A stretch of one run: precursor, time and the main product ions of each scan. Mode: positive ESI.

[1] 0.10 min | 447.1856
• 83.051 | 10
• 111.046 | 32
• 125.024 | 9
• 129.056 | 21
• 155.070 | 100
• 156.075 | 9
• 169.052 | 23
• 173.083 | 41
• 187.099 | 5
• 215.095 | 30
• 217.110 | 21
• 231.088 | 8
• 248.959 | 5
• 309.353 | 5
• 403.164 | 9
• 417.678 | 5

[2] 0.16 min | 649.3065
• 111.045 | 5
• 113.905 | 4
• 141.048 | 6
• 155.070 | 100
• 156.076 | 6
• 173.083 | 17
• 217.110 | 23
• 444.345 | 6
• 598.778 | 5
• 649.316 | 19

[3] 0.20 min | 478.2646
• 96.895 | 3
• 111.045 | 12
• 129.056 | 5
• 155.072 | 66
• 156.075 | 6
• 173.083 | 16
• 199.101 | 3
• 217.110 | 15
• 218.113 | 4
• 292.772 | 4
• 385.925 | 4
• 389.184 | 11
• 390.184 | 4
• 433.207 | 100
• 434.209 | 24
• 478.265 | 68

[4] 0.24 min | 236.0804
• 101.061 | 5
• 111.044 | 10
• 124.048 | 6
• 155.072 | 30
• 156.076 | 6
• 163.028 | 12
• 169.933 | 24
• 173.081 | 13
• 181.041 | 6
• 181.064 | 5
• 183.912 | 14
• 193.099 | 5
• 195.913 | 4
• 201.923 | 19
• 203.938 | 20
• 213.923 | 100
• 214.089 | 14
• 214.926 | 6
• 217.110 | 4
• 219.933 | 9
• 231.933 | 18
• 236.080 | 36

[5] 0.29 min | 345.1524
• 84.961 | 4
• 111.045 | 6
• 114.093 | 16
• 155.070 | 37
• 158.930 | 4
• 173.083 | 28
• 222.945 | 5
• 232.931 | 8
• 239.051 | 5
• 250.941 | 9
• 314.854 | 4
• 345.152 | 100

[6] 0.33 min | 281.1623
• 114.092 | 48
• 115.095 | 3
• 130.159 | 3
• 158.117 | 13
• 245.186 | 100
• 246.189 | 14

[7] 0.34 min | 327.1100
• 114.091 | 49
• 115.096 | 5
• 158.117 | 14
• 228.982 | 3
• 245.186 | 100
• 246.189 | 21
• 247.195 | 3

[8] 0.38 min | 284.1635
• 84.961 | 2
• 89.061 | 2
• 114.092 | 54
• 115.096 | 6
• 118.124 | 2
• 130.160 | 6
• 133.087 | 2
• 158.118 | 15
• 245.186 | 100
• 246.189 | 37
• 247.192 | 9
• 274.917 | 3

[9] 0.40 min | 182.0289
• 90.948 | 3
• 113.964 | 38
• 116.966 | 14
• 130.982 | 19
• 131.974 | 21
• 141.959 | 6
• 144.997 | 16
• 156.997 | 8
• 158.017 | 4
• 159.013 | 100
• 159.969 | 10
• 160.014 | 11
• 161.009 | 4

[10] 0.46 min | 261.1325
• 83.050 | 12
• 84.961 | 8
• 89.061 | 3
• 100.077 | 2
• 101.061 | 3
• 111.044 | 15
• 113.036 | 2
• 114.092 | 36
• 116.054 | 3
• 127.076 | 2
• 129.056 | 8
• 132.102 | 70
• 149.023 | 21
• 155.070 | 100
• 156.076 | 7
• 158.120 | 11
• 173.081 | 31
• 174.086 | 3
• 217.111 | 7
• 237.910 | 5
• 244.096 | 2
• 261.132 | 45

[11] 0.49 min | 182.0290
• 90.948 | 5
• 100.112 | 4
• 113.964 | 75
• 116.966 | 16
• 123.092 | 3
• 130.982 | 23
• 131.974 | 43
• 132.959 | 2
• 141.959 | 12
• 144.997 | 15
• 155.974 | 4
• 156.997 | 7
• 158.017 | 4
• 158.977 | 4
• 159.013 | 100
• 159.969 | 20
• 160.013 | 10
• 161.009 | 5
• 175.008 | 2
• 177.957 | 3

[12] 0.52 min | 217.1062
• 83.050 | 10
• 85.065 | 2
• 87.045 | 2
• 89.024 | 2
• 89.060 | 6
• 101.060 | 9
• 111.044 | 36
• 112.048 | 3
• 113.060 | 2
• 114.092 | 2
• 127.075 | 3
• 129.055 | 16
• 155.070 | 71
• 156.074 | 8
• 173.081 | 58
• 174.084 | 6
• 194.943 | 2
• 199.096 | 6
• 200.043 | 4
• 217.105 | 100

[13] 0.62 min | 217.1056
• 83.050 | 10
• 85.065 | 2
• 87.045 | 2
• 89.060 | 6
• 101.060 | 8
• 111.044 | 35
• 112.048 | 2
• 113.060 | 2
• 114.092 | 2
• 127.075 | 3
• 129.055 | 15
• 155.070 | 58
• 156.074 | 7
• 173.081 | 50
• 174.084 | 5
• 189.043 | 3
• 191.059 | 3
• 194.943 | 5
• 199.096 | 5
• 200.043 | 4
• 209.069 | 2
• 217.105 | 100

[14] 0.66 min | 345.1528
• 111.046 | 4
• 155.070 | 34
• 157.085 | 5
• 173.083 | 25
• 264.014 | 4
• 298.226 | 4
• 322.867 | 6
• 345.152 | 100

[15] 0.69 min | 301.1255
• 75.012 | 3
• 79.047 | 3
• 84.961 | 4
• 93.990 | 3
• 102.092 | 58
• 123.118 | 19
• 202.111 | 6
• 301.125 | 100

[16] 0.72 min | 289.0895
• 92.025 | 9
• 114.093 | 63
• 119.897 | 10
• 140.895 | 10
• 155.072 | 16
• 158.120 | 100
• 187.060 | 14
• 237.911 | 21
• 238.918 | 12
• 265.901 | 15

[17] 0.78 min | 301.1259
• 81.071 | 4
• 93.930 | 3
• 97.030 | 3
• 102.092 | 99
• 123.117 | 25
• 152.817 | 3
• 214.060 | 11
• 225.750 | 4
• 232.152 | 4
• 301.125 | 100

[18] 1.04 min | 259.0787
• 83.050 | 1
• 84.961 | 2
• 87.045 | 3
• 89.920 | 1
• 108.870 | 1
• 111.046 | 4
• 111.131 | 1
• 114.093 | 5
• 129.056 | 2
• 149.014 | 1
• 149.025 | 5
• 155.070 | 24
• 173.083 | 5
• 187.058 | 11
• 215.055 | 2
• 215.094 | 2
• 217.111 | 1
• 237.912 | 4
• 259.079 | 100

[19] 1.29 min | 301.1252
• 84.961 | 3
• 89.060 | 27
• 119.915 | 3
• 133.088 | 18
• 149.072 | 6
• 283.180 | 18
• 301.125 | 100

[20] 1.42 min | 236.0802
• 87.045 | 8
• 89.061 | 4
• 101.061 | 4
• 111.046 | 9
• 149.072 | 6
• 155.072 | 31
• 163.030 | 11
• 169.933 | 18
• 173.084 | 15
• 181.039 | 4
• 183.912 | 13
• 193.009 | 8
• 193.099 | 7
• 201.926 | 22
• 203.939 | 17
• 213.922 | 100
• 214.089 | 8
• 214.926 | 7
• 217.110 | 7
• 219.936 | 9
• 231.933 | 13
• 236.080 | 34

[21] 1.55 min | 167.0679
• 80.946 | 3
• 84.960 | 53
• 102.971 | 16
• 105.964 | 4
• 109.066 | 3
• 115.972 | 4
• 116.966 | 37
• 117.968 | 3
• 120.981 | 10
• 124.076 | 4
• 126.091 | 100
• 127.075 | 10
• 127.097 | 4
• 139.982 | 28
• 143.999 | 4
• 144.961 | 7
• 149.023 | 7
• 149.071 | 5
• 167.070 | 9

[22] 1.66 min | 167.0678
• 84.960 | 23
• 102.971 | 6
• 109.065 | 2
• 116.966 | 17
• 120.981 | 4
• 123.092 | 2
• 126.091 | 100
• 127.075 | 9
• 127.095 | 3
• 139.982 | 12
• 144.961 | 4
• 149.023 | 3
• 149.070 | 3
• 167.068 | 8

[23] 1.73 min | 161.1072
• 80.946 | 6
• 98.956 | 2
• 114.971 | 3
• 115.970 | 3
• 116.966 | 23
• 137.987 | 5
• 138.986 | 6
• 139.982 | 51
• 146.084 | 3
• 161.107 | 100

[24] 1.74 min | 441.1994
• 121.065 | 1
• 161.855 | 1
• 293.142 | 2
• 319.116 | 17
• 320.123 | 3
• 441.201 | 100

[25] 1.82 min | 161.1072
• 80.946 | 2
• 98.956 | 1
• 114.971 | 1
• 115.970 | 1
• 116.966 | 9
• 119.061 | 2
• 125.060 | 1
• 133.076 | 1
• 137.987 | 2
• 138.986 | 2
• 139.982 | 19
• 146.084 | 3
• 161.107 | 100

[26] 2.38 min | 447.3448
• 103.076 | 4
• 149.072 | 5
• 155.072 | 8
• 167.119 | 3
• 168.123 | 3
• 173.083 | 4
• 185.014 | 3
• 193.098 | 4
• 203.025 | 5
• 250.716 | 3
• 273.068 | 4
• 301.059 | 100
• 302.067 | 14
• 319.070 | 35
• 320.077 | 4
• 337.928 | 5
• 344.154 | 3

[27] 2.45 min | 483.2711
• 83.086 | 20
• 121.076 | 3
• 123.092 | 2
• 149.071 | 12
• 167.081 | 100
• 168.085 | 10
• 193.097 | 3
• 249.159 | 12
• 250.162 | 2

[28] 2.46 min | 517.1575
• 229.038 | 3
• 273.064 | 3
• 301.059 | 100
• 302.062 | 14
• 319.070 | 36
• 320.073 | 5

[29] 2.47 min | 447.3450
• 123.093 | 3
• 163.030 | 3
• 182.191 | 11
• 203.026 | 3
• 229.042 | 4
• 247.053 | 3
• 273.064 | 5
• 301.012 | 4
• 301.059 | 100
• 302.068 | 4
• 319.070 | 35

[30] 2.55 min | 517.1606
• 229.038 | 2
• 273.064 | 3
• 301.059 | 100
• 302.062 | 16
• 303.068 | 2
• 319.069 | 38
• 320.073 | 5
• 451.250 | 6

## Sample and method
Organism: Homo sapiens
Mass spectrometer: Q Exactive
Preparation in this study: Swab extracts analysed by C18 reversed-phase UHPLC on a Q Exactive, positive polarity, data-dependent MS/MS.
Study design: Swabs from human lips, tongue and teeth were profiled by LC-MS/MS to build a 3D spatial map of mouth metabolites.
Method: C18 RP-UHPLC, Q Exactive, positive mode
Material: mouth swab
Dataset: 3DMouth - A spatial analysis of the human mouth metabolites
